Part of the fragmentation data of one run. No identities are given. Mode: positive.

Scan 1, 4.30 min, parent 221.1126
79.051 14
109.063 14
130.036 12
131.975 15
132.041 13
139.001 13
152.051 13
153.059 13
179.059 100
180.061 13
180.068 23
181.071 13
196.085 20
207.051 25

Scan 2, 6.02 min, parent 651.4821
210.996 9
227.176 8
246.144 8
289.187 9
300.205 9
300.808 9
319.221 7
337.233 100
338.239 24
339.246 12
360.212 7
415.163 9
503.263 7
640.366 8

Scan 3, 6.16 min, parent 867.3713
437.194 7
453.167 100
454.173 37
455.169 12

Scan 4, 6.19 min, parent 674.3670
258.148 11
259.151 6
260.164 100
261.167 27
437.195 25
438.201 8

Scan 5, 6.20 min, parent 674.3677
85.936 5
135.074 8
209.114 9
258.150 26
259.150 6
260.164 100
261.168 22
262.173 8
284.081 8
292.886 6
344.143 6
409.022 8
437.191 45
438.202 11

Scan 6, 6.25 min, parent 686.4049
199.172 4
221.901 4
270.185 48
271.188 13
271.235 5
272.200 100
273.203 22
437.190 11
683.320 6

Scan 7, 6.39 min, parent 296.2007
159.066 100
160.070 19
170.058 13
183.066 21
184.075 39
185.081 19
196.071 14
198.090 16
210.090 14
211.094 22
212.104 16
224.114 11
268.167 12
296.201 22

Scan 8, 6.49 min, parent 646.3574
155.008 12
162.076 52
212.944 11
287.263 11
311.773 14
313.275 100
314.277 12
335.190 11
337.947 10
353.248 10
362.877 10
389.353 10
512.127 11
579.229 11

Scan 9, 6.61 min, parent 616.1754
151.074 11
306.206 10
343.151 10
366.955 12
435.201 10
450.743 10
465.210 10
474.993 13
494.410 11
526.344 11
555.159 10
557.164 57
558.161 20
616.177 100

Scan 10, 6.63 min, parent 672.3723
121.094 19
162.076 62
163.083 20
229.048 19
252.964 24
272.896 20
273.975 20
308.280 21
321.189 17
339.290 100
340.290 38
371.340 17
374.157 19
494.300 21

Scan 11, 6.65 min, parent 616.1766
274.179 13
297.834 11
312.838 12
323.221 11
333.119 12
367.108 11
407.233 14
549.129 14
557.174 34
558.172 19
559.167 13
614.157 12
614.194 23
616.175 100

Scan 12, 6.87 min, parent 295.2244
141.123 15
145.047 16
156.076 26
158.055 29
159.067 100
172.072 32
183.068 19
184.073 80
185.084 16
186.093 24
196.082 20
198.092 22
210.088 20
211.095 20

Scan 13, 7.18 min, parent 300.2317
105.072 15
159.067 62
160.068 15
168.079 21
172.074 62
173.076 14
175.065 12
181.095 13
184.077 28
185.079 24
214.130 17
229.179 14
298.214 17
300.234 100

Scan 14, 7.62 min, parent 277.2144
146.062 11
147.066 12
149.023 100
149.055 13
150.027 23
160.078 11
171.125 11
174.057 20
175.061 40
176.064 20
188.071 18
189.072 15
201.040 11
202.085 39

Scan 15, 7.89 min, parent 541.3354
131.033 15
163.131 17
187.057 24
211.129 66
212.136 22
235.207 16
256.270 18
297.247 37
357.186 17
358.190 21
371.206 30
395.274 74
396.281 24
541.336 100

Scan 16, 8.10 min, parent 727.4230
100.124 12
148.079 10
179.896 10
219.100 10
239.165 21
252.112 12
383.224 10
426.234 11
427.209 12
435.307 20
436.311 12
531.275 14
532.295 10
727.423 100

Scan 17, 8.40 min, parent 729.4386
184.071 30
315.102 12
373.284 8
385.219 10
404.281 9
421.252 9
437.325 31
438.327 8
531.276 18
532.285 14
583.377 14
584.394 10
633.454 15
729.438 100

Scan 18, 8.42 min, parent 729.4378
95.083 6
164.931 7
184.073 20
239.166 6
315.102 24
333.111 7
357.182 7
407.274 6
437.324 22
438.330 16
531.275 16
583.381 15
584.385 14
729.436 100

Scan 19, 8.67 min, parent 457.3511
109.099 11
121.101 12
173.023 11
185.014 14
187.121 12
212.153 14
217.051 11
219.174 13
231.121 12
326.200 13
329.133 11
365.297 12
454.500 13
457.351 100

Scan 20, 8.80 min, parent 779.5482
184.073 17
196.985 12
227.188 13
260.155 11
286.835 11
347.826 11
351.170 11
366.278 12
389.020 13
405.292 11
424.311 11
511.371 11
588.176 11
779.544 100

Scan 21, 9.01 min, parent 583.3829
169.051 15
183.118 19
239.161 31
249.260 19
260.250 15
267.200 15
286.173 15
301.151 19
357.190 19
385.218 35
398.372 15
437.325 38
438.326 21
583.380 100

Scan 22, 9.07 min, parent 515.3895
101.061 16
109.097 13
133.101 14
149.135 14
182.170 17
233.153 26
257.209 13
257.244 20
301.135 17
313.024 14
331.278 16
379.218 13
497.164 15
515.391 100

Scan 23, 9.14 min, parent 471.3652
83.045 14
173.021 14
184.101 14
194.025 14
211.210 13
213.008 13
225.135 13
227.131 14
249.241 14
287.038 14
392.360 13
415.351 13
419.119 13
471.368 100

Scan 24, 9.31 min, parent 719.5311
95.086 10
121.099 11
137.130 16
154.843 10
184.072 100
184.123 12
349.232 13
351.215 10
361.314 10
423.304 10
575.502 30
577.520 27
578.523 11
719.532 58

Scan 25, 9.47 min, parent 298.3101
103.089 8
108.091 9
109.098 8
111.063 8
135.115 8
159.068 8
172.070 8
185.087 8
199.043 8
220.084 8
223.004 8
256.261 14
257.276 10
298.311 100

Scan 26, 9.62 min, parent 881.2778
143.116 5
268.022 5
287.230 5
373.062 5
395.164 6
471.107 100
471.178 8
471.234 5
472.109 38
473.105 81
474.105 28
475.102 11
476.118 6
709.317 5

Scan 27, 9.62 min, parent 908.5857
104.101 14
162.074 46
264.843 13
339.275 12
341.137 12
493.417 12
503.419 13
553.281 11
575.508 100
576.504 23
588.210 14
617.526 12
738.505 20
908.582 20

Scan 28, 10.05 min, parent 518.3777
93.062 24
117.090 22
124.090 23
270.313 24
305.135 26
361.192 67
417.255 100
418.261 31
460.818 23
471.388 28
473.323 35
476.199 23
497.363 27
515.396 31

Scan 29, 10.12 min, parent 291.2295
109.102 13
119.084 14
124.082 13
133.079 14
146.056 47
147.067 22
148.071 20
166.092 14
175.063 47
176.066 54
190.072 14
193.112 17
288.194 30
289.199 100

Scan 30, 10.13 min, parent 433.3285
107.083 26
121.072 18
149.019 24
179.001 23
183.002 16
207.139 22
210.991 17
363.336 19
389.251 16
416.153 16
431.181 100
431.332 18
431.341 16
433.334 22

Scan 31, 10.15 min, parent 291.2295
124.087 16
133.048 11
146.060 16
147.065 26
148.072 17
158.055 13
162.056 12
175.063 26
176.064 30
188.068 22
189.075 26
193.156 11
216.045 10
289.200 100

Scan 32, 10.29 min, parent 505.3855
88.068 56
95.082 59
95.937 70
123.119 59
127.149 57
153.054 58
173.128 64
193.093 72
284.285 100
303.302 59
319.262 57
345.187 58
489.468 58
503.375 79

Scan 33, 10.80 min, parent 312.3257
97.072 16
146.056 34
154.069 16
162.052 18
172.097 14
175.062 73
176.067 22
186.054 100
188.068 61
188.093 15
200.067 34
202.083 21
254.135 15
312.325 25

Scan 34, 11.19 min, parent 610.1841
132.098 17
221.084 18
227.123 17
285.010 25
286.187 18
299.079 30
355.070 100
356.072 18
357.069 23
416.031 23
421.018 17
489.069 17
608.489 21
610.191 28

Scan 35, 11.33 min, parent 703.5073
124.087 29
184.075 33
212.106 23
279.151 20
287.155 27
459.389 19
563.495 43
564.509 43
591.385 26
645.550 22
661.446 19
682.557 18
701.524 23
703.507 100

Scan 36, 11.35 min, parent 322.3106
95.086 12
108.137 12
110.058 28
124.085 13
126.088 12
151.110 13
163.024 13
195.073 12
217.071 12
225.078 13
246.100 13
251.235 14
306.280 12
322.311 100

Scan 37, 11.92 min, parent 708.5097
439.197 14
495.265 32
496.272 10
551.326 47
552.333 38
553.340 11
564.504 8
607.388 100
608.393 44
609.395 14
663.452 73
664.455 27
665.461 10
708.518 8

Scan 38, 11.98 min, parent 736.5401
49.968 13
184.073 100
185.075 23
186.075 13
280.129 13
288.207 12
289.167 12
317.106 13
319.280 13
496.329 14
552.309 14
663.449 16
686.480 13
734.569 12

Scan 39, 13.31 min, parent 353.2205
80.042 9
109.098 9
124.084 29
124.942 9
125.086 10
148.085 100
159.111 9
187.107 11
189.108 18
230.141 47
231.138 21
254.140 9
296.158 8
308.168 8

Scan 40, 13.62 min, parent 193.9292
92.900 12
118.919 100
132.961 13
135.046 16
136.931 16
149.089 14
150.100 16
150.910 15
152.913 14
154.902 15
161.912 14
170.903 13
182.913 14
188.927 27

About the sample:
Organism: Pseudomonas aeruginosa
MS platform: maXis
Run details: strain: PA14; treatment: no bicarbonate (control)
Dataset: Bicarbonate and Pseudomonas 3D
Tags: 3D Microbial culture
